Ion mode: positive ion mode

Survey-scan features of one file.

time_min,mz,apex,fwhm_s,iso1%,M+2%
15.13,128.037,8.5e0,13,-,-
15.15,142.993,1.6e1,9,-,-
15.15,313.908,1.5e1,9,-,-
15.15,186.989,1.5e1,9,-,-
15.15,144.983,1.2e1,5,-,-
15.15,170.101,1.1e1,19,-,-
15.15,443.339,7.1e0,10,-,-
15.17,102.097,1.8e1,10,-,-
15.17,100.453,3.0e0,13,-,-
15.18,183.972,1.3e1,10,-,-
15.18,119.963,1.0e1,24,-,-
15.18,465.393,9.1e0,13,-,-
15.18,483.829,7.1e0,7,-,-
15.20,282.291,1.6e1,8,-,-
15.20,158.969,7.1e0,9,-,-
15.22,101.012,3.0e1,46,-,-
15.22,106.911,1.3e1,12,-,-
15.22,112.095,9.1e0,4,-,-
15.22,527.454,7.9e0,27,-,-
15.22,185.933,7.4e0,12,-,-
15.24,438.386,1.2e1,6,-,-
15.24,524.863,3.0e0,7,-,-
15.25,101.970,2.3e1,41,-,-
15.25,111.523,1.5e1,9,-,-
15.25,174.969,5.6e0,10,-,-
15.25,179.075,5.1e0,8,-,-
15.25,458.429,5.1e0,11,-,-
15.25,100.057,4.2e0,12,-,-
15.25,128.957,4.1e0,8,-,-
15.27,702.566,1.8e1,8,-,-
15.27,247.886,8.1e0,16,-,-
15.29,554.187,2.8e1,7,-,-
15.29,135.976,2.2e1,9,-,-
15.29,291.264,1.0e1,13,-,-
15.29,659.532,9.7e0,14,-,-
15.29,146.987,9.1e0,8,-,-
15.30,223.998,2.5e1,9,-,-
15.30,519.150,8.1e0,6,-,-
15.30,181.931,6.1e0,8,-,-
15.30,791.221,5.1e0,10,-,-
15.32,338.350,3.1e1,12,-,-
15.32,147.940,1.9e1,7,-,-
15.32,427.393,1.4e1,12,-,-
15.32,136.023,8.1e0,14,-,-
15.32,124.971,7.1e0,6,-,-
15.32,118.964,7.1e0,17,-,-
15.34,702.555,1.9e1,19,-,-
15.34,482.416,1.5e1,14,-,-
15.34,482.852,1.1e1,11,-,-
15.34,304.901,8.5e0,5,-,-
15.34,394.349,6.1e0,5,-,-
15.34,404.816,5.1e0,9,-,-
15.34,624.666,4.1e0,10,-,-
15.35,391.302,2.0e1,7,-,-
15.37,101.509,3.0e1,27,-,-
15.37,526.445,2.2e1,5,-,-
15.39,108.522,7.1e0,12,-,-
15.39,371.336,7.1e0,8,-,-
15.41,184.993,2.5e1,9,-,-
15.41,256.908,7.1e0,7,-,-
15.41,380.353,7.1e0,11,-,-
15.42,537.171,1.4e1,11,-,-
15.42,103.962,1.3e1,6,-,-
15.42,247.880,6.1e0,17,-,-
15.42,588.383,3.0e0,10,-,-
15.44,619.456,7.9e0,8,-,-
15.46,223.994,2.3e1,15,-,-
15.46,274.288,1.9e1,5,-,-
15.47,526.452,2.4e1,10,-,-
15.47,246.889,6.1e0,21,-,-
15.49,658.520,2.5e1,12,-,-
15.49,927.282,1.9e1,4,-,-
15.49,122.086,9.1e0,11,-,-
15.49,128.036,7.9e0,11,-,-
15.49,929.285,5.1e0,8,-,-
15.51,715.217,2.5e1,14,-,-
15.51,614.502,2.1e1,18,-,-
15.51,496.429,1.0e1,10,-,-
15.52,184.990,2.4e1,21,-,-
15.52,427.386,1.3e1,9,-,-
15.52,571.482,1.0e1,10,-,-
15.52,179.070,6.1e0,8,-,-
15.54,610.197,1.6e1,13,-,-
15.54,438.393,1.2e1,20,-,-
15.54,704.578,5.4e0,10,-,-
15.54,523.865,5.1e0,8,-,-
15.56,108.911,1.1e1,10,-,-
15.56,454.381,9.1e0,8,-,-
15.58,112.018,2.7e1,13,-,-
15.58,391.291,2.1e1,8,-,-
15.58,228.203,1.3e1,8,-,-
15.58,111.527,1.2e1,9,-,-
15.58,236.175,8.1e0,14,-,-
15.58,112.516,5.1e0,9,-,-
15.59,340.355,1.6e1,9,-,-
15.59,328.297,7.1e0,4,-,-
15.59,158.961,4.1e0,10,-,-
15.61,137.973,5.1e0,5,-,-
15.61,422.310,5.1e0,10,-,-
15.61,200.974,4.1e0,8,-,-
